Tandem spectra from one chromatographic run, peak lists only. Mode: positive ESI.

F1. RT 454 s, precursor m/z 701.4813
strong (>30%): 701.486
medium (5-30%): 123.084 226.949 380.828 430.914 439.153 459.321 499.322 566.358 657.069 663.901 664.384 699.442 699.485

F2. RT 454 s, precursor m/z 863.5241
strong (>30%): 863.530
medium (5-30%): 226.954 268.949 301.207 366.150 435.276 438.818 621.327 627.239 761.924 817.554 817.663 860.013 861.510

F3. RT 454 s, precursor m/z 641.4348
strong (>30%): 641.436
medium (5-30%): 639.274 639.440
weak (<5%): 117.090 151.016 164.013 235.181 283.262 426.159 505.310 575.846 617.746 630.943 639.929

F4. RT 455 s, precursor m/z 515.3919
strong (>30%): 515.394
medium (5-30%): 125.096 128.956 239.219 257.247 320.872 392.184 469.755 505.366 513.357 513.383
weak (<5%): 145.065 179.842 271.160

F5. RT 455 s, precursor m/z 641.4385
strong (>30%): 641.438
medium (5-30%): 639.459
weak (<5%): 117.088 157.107 175.128 221.138 234.922 273.190 544.406 630.452 638.387 638.737 638.964 639.395

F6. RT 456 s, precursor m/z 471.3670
strong (>30%): 471.368
medium (5-30%): 108.083 156.140 208.886 226.958 263.180 268.963 275.164 312.835 379.230 449.024 468.292 468.430 469.339

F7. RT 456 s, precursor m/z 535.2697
strong (>30%): 535.273
medium (5-30%): 282.279 355.066 434.251 435.255 447.209 469.886 478.092 507.293 508.283 531.823 532.324 532.371 533.361

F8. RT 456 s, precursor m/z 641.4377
strong (>30%): 641.436
medium (5-30%): 117.090
weak (<5%): 182.985 215.141 244.167 291.226 337.113 504.401 575.339 630.447 638.403 638.966 639.396 639.460

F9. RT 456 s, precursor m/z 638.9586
strong (>30%): 117.089 175.135 233.179 273.207 291.231 337.100 371.244 429.289 630.951 634.436 635.389 635.503 637.381 638.954

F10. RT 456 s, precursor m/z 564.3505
strong (>30%): 165.087 207.135 226.954 250.148 251.127 266.145 430.899 445.303 562.381
medium (5-30%): 148.990 223.110 296.233 323.085 561.324

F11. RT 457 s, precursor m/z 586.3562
strong (>30%): 586.358
medium (5-30%): 87.045 116.857 226.951 260.118 301.214 327.223 367.116 411.135 498.681 559.856 575.373 577.399 583.394

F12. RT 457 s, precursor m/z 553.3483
strong (>30%): 553.345
medium (5-30%): 87.044 174.150 200.127 265.133 277.151 311.299 345.747 458.286 501.332 550.625 551.324 551.389 551.620

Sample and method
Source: Homo sapiens
Mass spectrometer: maXis
Material: feces
Data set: Danone fermentation study
Repository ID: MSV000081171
